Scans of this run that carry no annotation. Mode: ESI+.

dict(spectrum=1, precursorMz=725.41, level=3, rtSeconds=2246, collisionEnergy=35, mzs=[446.484,470.306,605.196,642.849,643.859,674.518,691.350,703.106], intensities=[22,16,100,78,65,39,39,38])

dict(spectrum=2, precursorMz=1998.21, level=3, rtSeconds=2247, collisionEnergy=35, mzs=[1811.635,1830.993,1846.077,1899.596,1911.409,1935.895,1949.798,1958.781,1959.839,1961.872,1963.766,1965.523,1974.880,1975.487,1976.342,1979.389,1980.726,1984.787,1985.423,1987.032,1991.553,1995.131], intensities=[9,13,5,9,30,16,11,7,6,11,15,100,12,9,9,12,6,19,42,8,39,7])

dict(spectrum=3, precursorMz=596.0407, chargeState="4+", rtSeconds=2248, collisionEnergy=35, mzs=[587.897,651.563,689.456,713.118,759.938], intensities=[12,6,26,100,6])

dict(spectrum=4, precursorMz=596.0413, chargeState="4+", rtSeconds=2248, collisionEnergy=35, mzs=[587.803,613.677,651.697,689.368,712.997,756.660,759.993,1962.495,1979.544,1983.203], intensities=[12,5,7,29,100,4,6,6,8,6])

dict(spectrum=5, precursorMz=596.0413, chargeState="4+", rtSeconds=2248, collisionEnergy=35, mzs=[588.024,651.849,689.467,713.164,760.397], intensities=[16,8,24,100,6])

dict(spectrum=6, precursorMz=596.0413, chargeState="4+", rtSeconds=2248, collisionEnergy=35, mzs=[588.050,651.728,689.324,689.963,712.622,713.264,760.032,760.768,1982.650], intensities=[17,8,17,8,11,100,6,5,5])

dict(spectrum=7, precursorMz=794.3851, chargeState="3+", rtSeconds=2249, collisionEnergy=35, mzs=[317.147,713.079,759.961,783.215,919.792,920.795,967.803,968.678,976.836,977.720,1033.262,1034.075,1060.220,1068.849,1069.669,1929.303,1933.533,1973.064,1986.317,1992.958,1993.777,1995.877], intensities=[12,36,11,24,93,24,10,15,100,22,64,22,14,54,33,14,10,10,22,19,12,28])

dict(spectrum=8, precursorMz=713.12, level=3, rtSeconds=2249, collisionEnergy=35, mzs=[575.659,581.219,613.709,630.753,640.372,645.584,646.253,651.600,652.241,699.383,701.511], intensities=[6,6,35,5,9,29,25,100,16,5,4])

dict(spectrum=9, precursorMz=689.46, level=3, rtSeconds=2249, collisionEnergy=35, mzs=[502.419,607.856,613.566,614.269,646.995,649.689,651.598,655.105], intensities=[5,6,100,28,6,14,16,7])

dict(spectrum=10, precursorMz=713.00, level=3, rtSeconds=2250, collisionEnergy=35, mzs=[613.631,630.610,640.010,645.753,651.641,689.641,701.319], intensities=[25,4,8,41,100,9,14])

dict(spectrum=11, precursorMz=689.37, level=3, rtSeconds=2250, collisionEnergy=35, mzs=[584.281,607.848,613.740,645.881,651.694,678.500], intensities=[5,8,100,7,18,5])

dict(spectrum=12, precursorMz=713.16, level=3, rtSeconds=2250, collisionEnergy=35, mzs=[502.451,581.159,605.662,613.884,645.755,651.626,652.243,686.971,689.290,699.185,701.188], intensities=[5,5,4,33,22,100,32,7,6,9,5])

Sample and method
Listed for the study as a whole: food metagenome, blank sample
Instrument: LTQ-FT (Thermo Fisher Scientific)
Sample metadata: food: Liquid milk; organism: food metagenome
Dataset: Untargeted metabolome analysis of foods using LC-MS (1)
